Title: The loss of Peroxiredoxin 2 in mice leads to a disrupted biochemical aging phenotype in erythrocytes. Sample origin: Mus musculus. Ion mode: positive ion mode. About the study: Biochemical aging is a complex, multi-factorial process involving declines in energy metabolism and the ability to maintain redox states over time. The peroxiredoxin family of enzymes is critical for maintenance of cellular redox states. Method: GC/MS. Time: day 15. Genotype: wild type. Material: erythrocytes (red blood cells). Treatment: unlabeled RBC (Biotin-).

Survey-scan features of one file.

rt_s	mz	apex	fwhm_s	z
328	86.1	2.5e5	1	-
328	99.1	1.4e5	3	-
328	84.1	1.4e5	2	-
328	190.8	6.8e4	1	-
329	211.2	1.2e5	1	-
329	76.6	8.3e4	1	-
330	131.1	9.1e4	2	-
330	210.1	6.6e4	1	-
330	282.1	6.4e4	1	-
330	198.2	6.5e4	2	-
330	209.2	1.1e5	1	-
330	267.1	6.3e4	2	-
332	83.7	9.8e4	2	-
332	280.8	7.0e4	3	-
332	114.1	1.5e5	1	-
332	84.2	1.3e5	2	-
333	86.2	1.6e5	1	-
333	68.5	6.5e4	4	-
333	392.1	2.6e5	1	1
334	66.1	6.5e4	3	-
334	219.2	1.4e5	1	-
334	76.5	1.1e5	2	-
334	247.4	1.1e5	2	-
334	209.1	3.2e5	1	1
334	206.1	2.6e5	1	-
334	252.2	2.4e5	2	1
334	192.1	2.4e5	1	-
334	336.3	2.4e5	1	-
334	189.1	2.2e5	2	-
334	146.1	2.1e5	2	-
334	149.1	1.7e5	1	-
334	188.5	1.7e5	2	-
334	337.2	1.6e5	1	-
334	71.2	1.4e5	1	-
334	193.1	1.4e5	2	-
334	232.1	1.4e5	1	-
334	204.2	1.2e5	1	-
334	103.2	9.6e4	2	-
334	145.1	9.5e4	1	-
334	174.2	9.0e4	2	-
334	246.9	8.7e4	1	-
334	216.0	8.5e4	1	-
334	177.1	7.9e4	1	-
334	117.0	7.8e4	1	-
334	132.2	7.1e4	2	-
334	95.1	6.8e4	1	-
334	279.2	6.3e4	2	-
334	133.2	2.1e5	1	-
334	252.0	2.0e5	1	1
334	188.1	1.7e5	2	-
334	59.1	1.6e5	2	-
334	190.1	1.2e5	1	-
334	76.1	1.2e5	2	-
334	390.2	9.7e4	1	-
334	131.0	9.5e4	4	-
334	151.2	8.6e4	1	-
334	120.1	8.6e4	3	-
334	119.0	8.3e4	3	-
334	195.2	7.9e4	1	-
334	70.0	7.3e4	2	-
334	87.3	6.9e4	1	-
334	101.0	6.6e4	1	-
335	96.1	7.6e4	1	-
337	66.1	7.6e4	3	-
338	56.1	2.9e5	1	-
338	186.0	2.2e5	1	-
338	188.2	1.8e5	2	-
338	78.1	1.3e5	2	-
338	187.4	8.1e4	1	-
338	101.1	6.6e4	2	-
338	206.6	1.8e5	2	-
338	196.3	8.0e4	2	-
338	71.1	6.7e4	3	-
338	120.0	6.6e4	8	-
338	176.4	6.2e4	3	-
338	131.1	2.7e5	1	-
338	193.2	2.5e5	1	-
338	150.3	2.5e5	1	-
338	100.0	2.4e5	2	-
338	133.1	2.4e5	2	-
338	221.1	2.4e5	1	1
338	243.1	2.3e5	1	1
338	59.1	1.7e5	2	-
338	117.1	1.7e5	1	-
338	242.1	1.6e5	2	-
338	132.2	1.3e5	1	-
338	168.2	1.2e5	2	-
338	158.0	9.9e4	2	-
338	178.1	9.9e4	1	-
338	228.1	9.5e4	1	1
338	194.1	9.2e4	2	-
338	102.2	8.2e4	1	-
338	119.3	7.6e4	2	-
338	222.2	6.7e4	2	-
338	115.0	6.4e4	2	-
338	267.1	6.1e4	2	-
339	177.1	2.6e5	1	-
339	145.6	2.0e5	2	-
339	76.0	1.8e5	2	-
339	58.1	1.2e5	2	-
339	70.0	9.4e4	2	-
339	153.1	9.1e4	1	-
339	57.1	9.1e4	2	-
339	99.2	8.6e4	1	-
339	134.1	7.3e4	1	-
339	262.2	7.3e4	1	-
339	130.3	7.1e4	1	-
339	118.1	7.1e4	2	-
339	135.1	6.8e4	1	-
339	316.1	6.2e4	1	-
339	281.2	3.0e5	2	-
339	282.1	1.5e5	1	-
339	66.5	7.2e4	1	-
339	144.9	7.0e4	1	-
339	86.2	6.7e4	4	-
339	191.1	1.4e5	3	-
339	265.2	1.0e5	2	-
341	206.2	9.0e4	2	-
341	131.1	1.3e5	1	-
341	283.1	7.0e4	1	-
341	56.1	2.3e5	1	-
341	240.1	1.2e5	1	-
341	171.1	1.1e5	1	-
341	191.0	6.7e4	4	-
342	392.1	1.4e5	1	1
342	59.1	7.9e4	2	-
342	66.0	6.4e4	1	-
342	187.8	9.5e4	3	-
342	70.2	7.3e4	3	-
342	55.1	6.2e4	1	-
343	209.1	1.2e5	1	-
343	86.1	1.1e5	1	-
343	85.3	7.5e4	1	-
344	76.8	1.9e5	3	-
344	96.1	1.0e5	2	-
344	66.0	6.1e4	1	-
344	206.5	1.6e5	2	-
344	144.2	1.0e5	1	-
345	130.2	2.1e5	1	-
345	202.2	1.4e5	1	1
345	174.1	1.3e5	1	1
345	120.1	7.2e4	2	-
345	205.5	6.4e4	1	-
345	221.1	8.9e4	1	-
346	170.2	6.1e4	1	-
346	56.1	8.3e4	2	-
346	198.1	7.5e4	2	-
346	146.2	1.6e5	2	-
347	198.3	7.1e4	3	-
347	71.4	6.3e4	2	-
347	188.1	8.6e4	2	-
348	195.2	8.1e4	1	-
348	206.4	8.0e4	3	-
348	255.1	2.6e5	1	1
348	210.2	1.4e5	1	-
348	227.2	1.3e5	2	1
348	133.0	1.1e5	5	-
348	193.2	6.2e4	3	-
348	135.0	6.2e4	1	-
348	58.1	7.0e4	1	-
349	131.1	6.3e4	3	-
349	144.2	7.9e4	2	-
349	71.9	2.2e5	2	-
349	170.2	1.1e5	1	-
349	161.2	7.8e4	1	-
349	78.0	7.7e4	1	-
349	100.1	7.7e4	1	-
349	172.0	7.5e4	2	-
349	154.0	7.2e4	2	-
350	56.1	1.3e5	1	-
350	126.1	1.0e5	1	-
350	327.2	7.9e4	1	-
350	59.1	7.7e4	2	-
350	70.1	6.6e4	2	-
350	192.1	9.0e4	4	-
350	252.5	7.4e4	1	-
351	193.2	7.3e4	4	-
351	149.1	8.4e4	9	-
352	145.7	7.5e4	2	-
352	117.0	6.9e4	2	-
354	146.6	2.1e5	2	-
356	189.2	7.6e4	1	-
356	171.1	6.1e4	1	-
357	97.1	7.7e4	1	-
358	210.1	2.9e5	1	-
358	70.0	1.7e5	1	-
358	82.1	1.3e5	1	-
358	211.1	9.5e4	1	-
358	69.0	2.2e5	3	-
358	84.2	1.4e5	1	-
358	181.1	1.2e5	1	-
358	68.0	1.1e5	2	-
358	96.1	1.1e5	1	-
358	83.2	7.0e4	1	-
358	86.1	6.9e4	2	-
358	54.1	6.6e4	2	-
358	195.3	6.1e4	1	1
358	58.1	7.7e4	2	-
359	59.0	1.1e5	1	-
359	52.1	1.1e5	2	-
